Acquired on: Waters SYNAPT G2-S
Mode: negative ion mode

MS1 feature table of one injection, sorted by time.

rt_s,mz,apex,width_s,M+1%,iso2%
585,646.765,4.4e2,81,-,-
585,300.809,4.1e2,53,-,-
585,774.787,3.6e2,96,-,-
585,792.858,2.5e2,28,-,-
585,172.958,2.0e2,36,-,-
585,458.779,1.8e2,45,-,-
590,358.845,7.6e2,65,-,-
590,740.839,6.6e2,40,-,-
590,442.801,6.2e2,45,-,-
590,374.813,5.8e2,56,-,-
590,766.766,4.4e2,28,-,-
590,814.688,3.6e2,45,76,82
590,378.752,3.1e2,32,-,-
590,334.922,2.9e2,43,-,-
590,830.669,2.8e2,56,-,-
590,165.041,2.6e2,141,-,-
590,778.726,2.6e2,40,-,-
590,138.911,2.5e2,60,-,-
590,678.709,2.5e2,41,-,-
590,816.772,2.4e2,52,-,-
590,145.931,2.3e2,45,-,-
590,724.871,2.2e2,28,-,-
590,521.912,2.2e2,64,-,-
590,688.751,2.2e2,33,-,-
590,383.190,2.0e2,36,-,-
590,568.751,1.8e2,25,-,-
590,804.660,1.7e2,40,-,-
593,431.191,1.4e3,61,-,-
593,306.823,1.1e3,61,24,-
593,222.840,1.0e3,53,26,-
593,834.752,5.1e2,40,-,-
593,264.856,4.7e2,28,-,-
593,322.891,4.5e2,40,-,-
593,184.916,4.5e2,43,-,-
593,630.796,4.4e2,65,-,-
593,730.728,3.9e2,56,-,-
593,820.703,3.6e2,36,-,-
593,528.851,3.6e2,132,-,-
593,746.699,3.5e2,51,-,-
593,596.837,2.8e2,160,-,-
593,322.795,2.8e2,60,-,-
593,146.922,2.3e2,51,-,-
593,385.935,1.9e2,56,-,-
598,337.204,1.6e3,36,28,-
598,312.834,5.0e2,76,-,-
598,442.892,4.9e2,97,-,-
598,142.927,3.7e2,36,-,-
598,798.800,3.1e2,28,-,-
598,184.864,2.8e2,33,-,-
598,390.784,2.6e2,56,-,-
598,662.732,2.4e2,73,-,-
598,800.717,2.2e2,45,-,-
598,296.890,1.8e2,20,-,-
602,201.858,6.5e2,68,-,-
602,433.187,5.6e2,33,35,-
602,239.835,4.8e2,61,-,-
602,526.765,3.7e2,36,-,-
602,752.732,3.2e2,15,-,-
602,238.814,2.9e2,77,-,-
602,257.079,2.6e2,112,-,-
602,172.941,2.3e2,49,-,-
602,842.698,2.0e2,36,-,-
602,132.900,1.3e2,25,-,-
605,212.911,7.4e2,105,-,-
605,840.780,5.1e2,48,-,-
605,762.761,4.9e2,73,-,-
605,510.795,3.8e2,81,-,-
605,808.829,3.4e2,89,-,-
605,318.952,2.9e2,43,-,-
605,254.809,2.5e2,56,-,-
605,220.846,1.6e2,25,-,-
610,364.858,3.4e2,152,-,-
610,198.864,3.1e2,56,-,-
613,128.928,1.1e3,132,-,-
613,500.843,7.2e2,28,-,-
613,280.897,5.1e2,76,-,-
613,690.832,3.6e2,51,-,-
613,244.975,2.7e2,112,-,-
613,825.806,2.0e2,36,-,-
613,296.871,1.8e2,48,-,-
618,678.800,5.8e2,124,-,-
618,526.853,5.1e2,84,-,-
618,662.741,3.5e2,56,-,-
618,788.691,3.0e2,41,-,-
618,848.718,2.5e2,48,-,-
618,822.715,2.1e2,25,-,-
618,668.772,1.9e2,48,-,-
621,333.134,1.2e3,31,-,-
621,101.934,1.1e3,136,-,-
621,328.808,3.5e2,104,-,-
621,433.058,2.2e2,20,-,-
621,788.740,1.9e2,28,-,-
621,348.815,1.5e2,36,-,-
626,365.139,8.8e2,53,26,-
626,720.771,7.7e2,28,-,-
626,516.806,2.7e2,48,-,-
626,295.156,2.2e2,23,-,-
630,178.051,1.1e3,249,-,-
630,432.849,6.0e2,33,-,-
630,748.778,2.7e2,80,-,-
630,537.884,2.6e2,99,-,-
630,705.796,1.8e2,44,-,-
633,142.929,3.7e2,109,-,-
633,442.808,2.9e2,73,-,-
633,264.966,2.7e2,44,-,-
633,790.764,2.6e2,51,-,-
638,706.801,4.7e2,63,-,-
638,360.972,3.2e2,28,-,-
638,364.865,2.8e2,25,-,-
638,668.744,2.8e2,36,-,-
638,756.725,2.7e2,36,-,-
638,294.183,2.5e2,36,-,-
638,168.030,1.6e2,31,-,-
641,356.158,3.1e2,99,-,-
641,820.692,2.4e2,28,-,-
641,263.959,2.0e2,84,-,-
641,569.829,2.0e2,25,-,-
641,350.896,1.9e2,36,-,-
646,720.775,8.7e2,69,-,-
646,418.878,3.5e2,40,-,-
646,680.795,3.4e2,23,-,-
646,694.779,3.0e2,36,-,-
646,326.185,2.1e2,49,-,-
646,826.803,2.0e2,20,-,-
646,166.955,1.2e2,43,-,-
649,183.006,3.1e2,31,-,-
649,726.720,2.5e2,48,-,-
649,644.759,1.9e2,51,-,-
654,814.780,4.3e2,33,-,-
654,296.872,3.2e2,43,-,-
654,654.792,3.0e2,48,-,-
654,448.827,2.4e2,36,-,-
654,621.841,2.4e2,36,-,-
654,144.045,2.2e2,140,-,-
654,149.993,1.3e2,20,-,-
654,618.758,1.2e2,28,-,-
658,474.840,4.4e2,89,-,-
658,239.067,3.5e2,168,-,-
658,376.903,3.2e2,197,-,-
658,780.738,3.1e2,20,-,-
658,606.866,2.8e2,36,-,-
658,834.758,1.9e2,28,-,-
658,570.817,1.9e2,23,-,-
658,808.821,1.8e2,40,-,-
661,736.750,5.3e2,36,37,-
661,638.813,4.5e2,72,-,-
661,460.863,3.8e2,23,-,-
661,794.704,3.4e2,92,-,-
661,408.852,2.5e2,20,-,-
661,172.941,1.9e2,31,-,-
661,658.735,1.7e2,33,-,-
666,606.874,2.5e2,31,-,-
666,434.854,2.5e2,92,-,-
666,782.731,2.5e2,40,-,-
666,353.199,1.8e2,132,-,-
666,258.917,1.6e2,68,-,-
669,510.880,4.0e2,56,-,-
669,432.843,3.1e2,36,-,-
669,537.887,2.7e2,107,-,-
669,494.822,2.6e2,36,-,-
669,172.957,2.2e2,49,-,-
669,578.780,2.0e2,56,-,-
669,198.865,1.6e2,44,-,-
674,141.924,5.5e2,87,-,-
674,196.946,5.0e2,51,-,-
674,187.097,4.4e2,49,-,-
674,790.757,3.4e2,56,-,-
674,600.773,3.3e2,40,-,-
674,806.747,2.8e2,41,-,-
674,179.057,2.3e2,61,-,-
674,847.718,1.9e2,40,-,-
674,195.905,1.7e2,33,-,-
677,764.764,4.4e2,20,-,-
677,757.821,2.9e2,59,-,-
677,796.708,2.3e2,76,-,-
677,225.956,1.7e2,48,-,-
677,802.721,1.5e2,48,-,-
682,516.813,5.0e2,36,-,-
682,732.806,2.1e2,48,-,-
682,236.961,2.1e2,64,-,-
686,250.964,3.7e2,31,-,-
686,326.901,2.0e2,89,-,-
689,668.758,5.7e2,31,-,-
689,406.852,3.9e2,112,-,-
689,392.877,3.1e2,160,-,-
689,804.719,1.7e2,41,-,-
689,195.063,1.6e2,44,-,-
694,780.730,3.2e2,69,-,-
694,213.038,2.9e2,104,-,-
694,836.688,2.8e2,40,-,-
694,265.951,2.3e2,76,-,-
694,146.939,2.2e2,16,-,-
694,808.742,1.9e2,53,-,-
694,137.025,1.7e2,51,-,-
697,500.839,1.2e3,59,-,-
697,690.827,4.1e2,100,-,-
697,318.950,2.5e2,48,-,-
697,172.942,2.3e2,25,-,-
697,492.810,2.1e2,92,-,-
697,848.772,1.9e2,48,-,-
